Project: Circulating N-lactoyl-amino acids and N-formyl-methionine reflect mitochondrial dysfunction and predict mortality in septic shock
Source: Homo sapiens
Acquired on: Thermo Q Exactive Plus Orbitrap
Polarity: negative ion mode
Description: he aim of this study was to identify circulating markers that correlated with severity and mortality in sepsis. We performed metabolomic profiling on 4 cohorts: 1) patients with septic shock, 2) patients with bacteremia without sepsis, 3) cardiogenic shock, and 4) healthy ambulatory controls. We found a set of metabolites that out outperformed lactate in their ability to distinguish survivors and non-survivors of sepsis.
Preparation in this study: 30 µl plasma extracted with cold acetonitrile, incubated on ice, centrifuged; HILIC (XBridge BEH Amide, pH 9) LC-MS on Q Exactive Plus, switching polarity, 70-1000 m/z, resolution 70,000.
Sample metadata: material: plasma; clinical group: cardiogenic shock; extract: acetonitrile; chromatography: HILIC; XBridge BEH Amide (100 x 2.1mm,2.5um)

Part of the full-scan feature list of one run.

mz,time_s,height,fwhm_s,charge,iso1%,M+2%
329.001,87,2.2e7,4,-,-,-
224.062,87,1.1e7,5,2,22,-
246.008,87,1.1e7,4,1,8,4
330.998,87,7.6e6,4,-,-,-
159.065,87,2.0e6,6,1,3,-
187.007,87,1.7e6,6,-,-,-
121.030,87,1.3e6,7,1,8,-
343.119,87,1.3e6,5,-,-,-
225.060,87,8.9e5,5,2,26,-
230.013,89,8.6e7,6,1,8,4
225.070,89,3.2e6,5,2,22,-
144.046,89,1.8e6,6,1,11,-
73.030,89,1.0e6,82,-,-,-
344.108,90,1.2e7,6,1,16,4
115.040,90,3.7e6,8,1,5,-
257.176,90,3.2e6,6,1,14,-
864.577,90,2.1e6,6,1,57,-
194.016,90,2.0e6,6,1,7,6
363.103,90,1.7e6,6,1,18,-
188.002,90,9.0e5,7,-,-,-
260.024,91,9.6e6,7,1,9,4
293.176,91,6.9e6,7,1,18,2
101.061,91,4.0e6,26,1,6,-
840.577,91,3.5e6,6,1,57,-
421.224,91,2.1e6,7,1,27,-
193.123,91,1.7e6,6,1,10,-
868.608,91,1.3e6,7,1,53,22
866.590,91,1.0e6,7,1,39,-
137.025,92,1.8e8,8,1,8,1
93.035,92,2.0e7,6,1,6,-
157.087,92,1.5e6,7,1,8,-
162.020,92,9.5e5,7,-,-,-
373.275,92,9.1e5,8,1,28,-
150.056,93,8.1e7,7,1,9,-
816.577,93,6.1e6,7,1,48,27
844.608,93,1.3e6,8,1,48,14
216.034,93,1.2e6,7,1,7,-
169.124,93,9.8e5,7,1,11,-
107.038,93,9.1e5,5,-,-,-
157.123,94,3.8e6,7,1,12,-
167.035,95,7.0e6,5,1,8,-
187.134,95,2.1e6,6,1,12,-
185.118,95,2.0e6,6,1,10,-
227.998,95,1.2e6,7,1,8,-
246.075,95,1.0e6,6,2,27,-
165.092,97,9.0e6,5,1,11,-
143.108,97,5.3e6,6,1,9,-
280.622,97,2.3e6,6,2,34,-
107.050,97,1.7e6,5,1,7,-
151.040,97,1.5e6,5,-,-,-
148.041,97,1.3e6,5,1,8,-
673.257,97,1.3e6,6,1,36,10
163.040,97,1.2e6,5,1,13,-
82.954,97,9.6e5,5,-,-,-
210.067,98,8.7e6,5,1,13,-
434.220,98,1.8e6,6,1,26,3
202.051,98,1.0e6,5,-,-,-
360.103,98,9.7e5,6,1,17,-
183.103,98,8.6e5,6,1,10,-
129.056,99,6.2e7,14,1,7,1
247.083,100,2.0e6,7,1,11,-
283.109,100,1.8e6,15,1,17,-
580.363,103,2.7e6,6,1,30,-
582.378,103,2.3e6,6,1,31,7
254.623,103,1.7e6,6,2,30,-
602.347,103,1.2e6,5,1,34,-
554.348,104,1.2e7,6,1,29,5
578.347,104,3.9e6,6,1,33,-
537.332,104,1.6e6,6,1,28,4
449.255,104,1.1e6,6,1,28,-
255.631,105,4.5e6,6,2,32,-
557.321,105,9.7e5,7,1,28,5
87.009,107,2.1e6,6,-,-,-
146.966,107,2.0e6,10,-,-,-
87.009,111,2.8e6,9,1,3,-
90.019,111,1.9e6,12,-,-,-
114.020,111,8.5e5,10,1,4,-
394.057,111,8.3e5,10,1,14,-
254.982,116,1.9e6,9,1,5,4
205.044,116,1.6e6,14,1,11,5
115.040,117,1.1e7,15,1,5,1
165.056,121,1.4e6,18,1,9,-
80.917,121,8.8e5,5,-,-,-
151.040,122,9.5e5,16,-,-,-
80.917,127,1.1e7,6,-,-,-
142.917,127,1.2e6,10,-,-,-
178.844,127,9.7e5,13,-,-,-
180.842,127,9.6e5,13,-,-,-
140.919,128,1.2e6,13,-,-,-
151.051,128,1.2e6,4,-,-,-
80.917,131,1.2e7,8,-,-,-
72.993,131,8.3e5,16,1,3,-
78.919,132,1.0e7,12,-,-,-
121.030,132,8.4e6,18,1,8,-
78.919,133,1.0e7,12,-,-,-
151.051,134,3.2e6,11,1,8,1
273.972,134,2.7e6,8,1,10,94
211.073,134,1.4e6,12,-,-,-
150.056,137,2.6e6,8,1,5,-
101.025,137,2.4e6,17,1,5,-
107.051,138,1.4e6,16,-,-,-
578.347,138,1.2e6,24,1,30,-
194.046,142,3.8e7,21,1,10,1
150.056,142,3.2e6,9,1,9,-
131.071,142,1.6e6,21,1,6,-
130.066,142,1.5e6,18,-,-,-
267.124,142,1.3e6,22,-,-,-
554.347,143,4.1e6,24,1,28,5
204.067,143,1.4e6,26,1,13,-
389.100,143,1.0e6,12,1,20,3
174.056,144,2.3e6,18,1,11,-
150.056,150,2.8e6,8,-,-,-
165.042,153,1.2e7,9,1,7,1
255.631,153,5.8e6,8,2,28,-
115.040,153,3.5e6,11,1,5,-
87.009,153,1.3e6,4,-,-,-
236.093,153,9.8e5,9,1,12,-
192.067,154,1.5e6,13,1,12,-
206.082,154,1.0e6,14,1,13,-
83.025,154,1.0e6,56,-,-,-
446.292,155,3.8e6,13,1,27,-
94.981,155,3.1e6,11,-,-,-
195.066,155,3.0e6,10,1,10,-
75.009,155,2.7e6,13,1,3,-
288.620,155,2.3e6,9,2,29,-
172.958,155,2.0e6,11,-,-,-
165.056,155,1.9e6,10,1,10,-
103.004,155,1.5e6,15,-,-,-
85.005,155,1.1e6,58,-,-,-
155.002,155,9.5e5,35,-,-,-
448.308,157,2.7e6,13,1,29,6
553.248,157,1.5e6,15,1,32,5
232.029,157,1.3e6,13,1,10,5
119.017,157,9.8e5,11,-,-,-
116.929,158,1.4e6,16,-,-,-
87.009,159,4.3e7,8,1,4,1
90.019,159,3.1e7,6,1,0,1
197.068,160,2.4e6,11,1,8,-
90.019,161,2.9e7,15,1,0,1
117.056,164,1.3e7,24,1,5,-
221.067,165,1.1e6,15,1,11,-
293.055,165,8.7e5,9,1,10,38
90.019,173,1.3e7,5,-,-,-
357.110,174,1.8e6,16,1,20,3
379.091,175,1.3e6,17,1,23,3
177.023,184,1.0e6,14,-,-,-
200.033,184,8.7e5,19,1,12,-
141.017,186,3.3e6,89,1,5,1
422.121,186,9.5e5,6,1,19,-
236.010,188,1.2e6,6,1,10,30
186.056,190,1.1e6,11,1,13,-
191.020,191,6.1e6,13,1,6,2
135.031,191,5.4e6,8,1,5,-
181.051,191,4.2e6,5,-,-,-
188.035,191,3.8e6,8,1,12,-
279.039,192,4.3e7,9,1,10,32
129.019,192,5.0e6,13,1,6,1
144.045,192,8.8e5,7,1,10,-
111.020,192,8.5e5,9,-,-,-
238.049,194,2.6e6,9,1,9,33
178.051,195,2.0e8,10,1,10,-
214.028,195,6.7e6,9,1,10,35
134.061,195,6.0e6,10,1,9,-
177.023,195,2.0e6,13,1,10,5
255.135,195,1.0e6,16,-,-,-
112.052,196,4.2e7,9,1,5,-
134.895,196,2.6e6,16,-,-,-
267.109,196,2.2e6,9,1,13,-
243.064,198,2.4e7,8,1,9,31
239.093,198,1.3e7,12,1,13,1
148.028,198,1.3e7,8,1,5,35
92.928,198,6.4e6,14,-,-,-
94.925,198,4.6e6,14,-,-,-
193.062,198,1.9e6,10,1,9,-
181.051,199,1.2e7,12,1,10,1
176.039,199,1.3e6,12,1,8,-
246.044,201,1.3e6,8,1,10,5
164.058,201,9.3e5,8,1,6,-
281.055,204,1.4e7,10,1,10,32
157.037,208,3.7e6,10,1,5,1
92.928,209,5.3e6,13,-,-,-
305.055,209,1.6e6,9,1,12,32
198.954,213,9.0e5,25,-,-,-
89.025,215,2.1e6,12,-,-,-
241.120,218,3.3e6,7,1,11,-
160.842,218,2.3e6,5,-,-,-
162.839,218,2.1e6,5,-,-,-
92.035,218,1.6e6,10,-,-,-
263.628,219,2.3e6,7,2,27,-
528.264,219,1.5e6,7,1,32,-
263.104,220,1.3e8,6,1,14,1
145.062,220,5.4e6,5,1,6,14
299.081,220,2.4e6,6,1,13,33
106.059,220,1.3e6,5,-,-,-
264.101,220,8.3e5,7,-,-,-
283.083,221,9.1e6,6,1,13,2
102.020,221,1.9e6,10,1,5,4
124.991,222,2.9e7,6,1,2,4
218.092,222,4.4e6,5,1,8,-
89.025,222,3.8e6,16,-,-,-
